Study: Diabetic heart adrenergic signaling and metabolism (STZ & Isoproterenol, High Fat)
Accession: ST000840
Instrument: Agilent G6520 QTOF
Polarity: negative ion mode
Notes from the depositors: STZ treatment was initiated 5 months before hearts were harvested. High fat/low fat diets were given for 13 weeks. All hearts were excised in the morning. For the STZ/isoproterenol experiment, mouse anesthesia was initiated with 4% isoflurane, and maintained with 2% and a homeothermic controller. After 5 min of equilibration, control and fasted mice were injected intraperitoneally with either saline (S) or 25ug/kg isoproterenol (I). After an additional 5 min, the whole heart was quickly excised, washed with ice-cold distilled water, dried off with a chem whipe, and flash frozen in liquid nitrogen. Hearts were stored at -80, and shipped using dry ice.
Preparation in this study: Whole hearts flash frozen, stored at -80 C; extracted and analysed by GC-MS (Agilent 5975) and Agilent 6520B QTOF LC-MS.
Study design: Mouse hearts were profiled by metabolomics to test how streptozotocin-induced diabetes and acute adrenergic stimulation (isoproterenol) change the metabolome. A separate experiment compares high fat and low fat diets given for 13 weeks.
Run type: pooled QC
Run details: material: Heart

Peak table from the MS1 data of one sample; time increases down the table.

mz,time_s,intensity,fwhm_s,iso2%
134.914,1229,8.7e2,7,-
505.239,1230,1.1e3,14,-
272.997,1230,9.4e2,8,-
138.927,1230,8.3e2,18,-
338.868,1231,1.5e3,15,-
178.877,1231,1.3e3,33,-
280.900,1231,1.3e3,6,-
238.892,1231,1.2e3,43,-
360.862,1232,1.1e3,28,-
316.865,1233,1.3e3,26,-
396.835,1233,1.1e3,21,-
282.240,1233,8.7e2,180,-
514.762,1234,9.3e2,31,-
326.977,1234,8.8e2,21,-
274.868,1235,9.9e2,14,-
220.891,1235,9.5e2,43,-
531.254,1235,9.5e2,29,-
276.882,1236,1.4e3,23,-
280.896,1236,9.8e2,6,-
238.889,1237,1.2e3,10,-
241.135,1237,1.1e3,7,-
478.804,1238,9.8e2,15,-
374.833,1239,4.5e3,37,36
434.815,1239,2.6e3,19,-
200.940,1239,1.2e3,18,-
298.859,1239,1.1e3,40,-
347.037,1240,9.7e2,28,-
476.804,1241,1.1e3,27,-
256.890,1241,1.1e3,14,-
274.867,1242,1.5e3,23,-
315.869,1242,1.1e3,35,-
274.872,1243,1.1e3,7,-
358.867,1244,1.2e3,17,-
297.858,1244,1.0e3,28,-
392.845,1245,1.6e3,32,-
476.813,1245,1.3e3,21,-
260.902,1245,1.1e3,9,-
196.902,1245,1.0e3,5,-
434.805,1246,2.4e3,14,-
278.852,1246,8.7e2,14,-
338.873,1247,1.9e3,54,-
253.911,1248,1.0e3,12,-
298.863,1249,8.5e2,10,-
354.838,1250,1.6e3,44,-
134.888,1250,1.1e3,21,-
330.882,1252,2.4e3,30,-
372.843,1253,4.0e3,26,-
392.850,1254,1.2e3,11,-
432.808,1255,1.9e3,26,-
398.839,1255,1.2e3,34,-
334.854,1255,9.0e2,9,-
416.846,1255,8.4e2,8,-
295.868,1256,1.3e3,25,-
152.920,1256,1.2e3,38,-
178.957,1256,9.7e2,34,-
373.843,1257,1.1e3,26,-
390.853,1258,2.5e3,29,-
260.904,1258,1.2e3,15,-
256.885,1258,1.1e3,16,-
280.225,1258,1.0e3,22,-
235.904,1259,1.8e3,39,-
194.903,1260,3.8e3,11,-
262.994,1260,3.5e3,39,-
384.953,1261,1.0e3,20,-
433.281,1264,2.1e3,58,-
156.935,1264,1.4e3,36,-
357.076,1266,2.7e3,35,-
134.891,1266,1.1e3,8,-
138.932,1266,9.8e2,26,-
332.852,1267,1.2e3,12,-
350.844,1267,9.8e2,7,-
580.031,1269,8.5e2,7,-
259.910,1269,8.5e2,19,-
118.944,1270,1.4e3,8,-
176.890,1270,1.0e3,7,-
307.067,1271,1.1e3,22,-
461.256,1272,1.3e3,44,-
112.931,1275,1.1e3,12,-
234.911,1276,4.4e3,21,-
256.225,1277,1.1e3,48,-
332.847,1279,9.0e2,22,-
138.933,1280,1.1e3,17,-
338.881,1281,9.4e2,20,-
208.925,1282,4.5e3,27,-
233.914,1282,3.9e3,24,-
288.899,1282,3.8e3,25,-
476.077,1282,1.7e3,11,-
293.879,1282,9.7e2,23,-
311.892,1283,9.2e2,7,-
136.929,1284,2.7e3,45,-
487.266,1284,1.0e3,53,-
210.921,1285,2.4e3,25,-
364.875,1285,1.8e3,24,-
396.848,1286,1.5e3,53,-
292.880,1287,3.6e3,26,-
310.890,1287,2.2e3,27,-
366.879,1287,1.0e3,21,-
509.075,1289,2.5e3,7,-
358.109,1289,1.5e3,7,-
122.962,1290,1.4e3,33,-
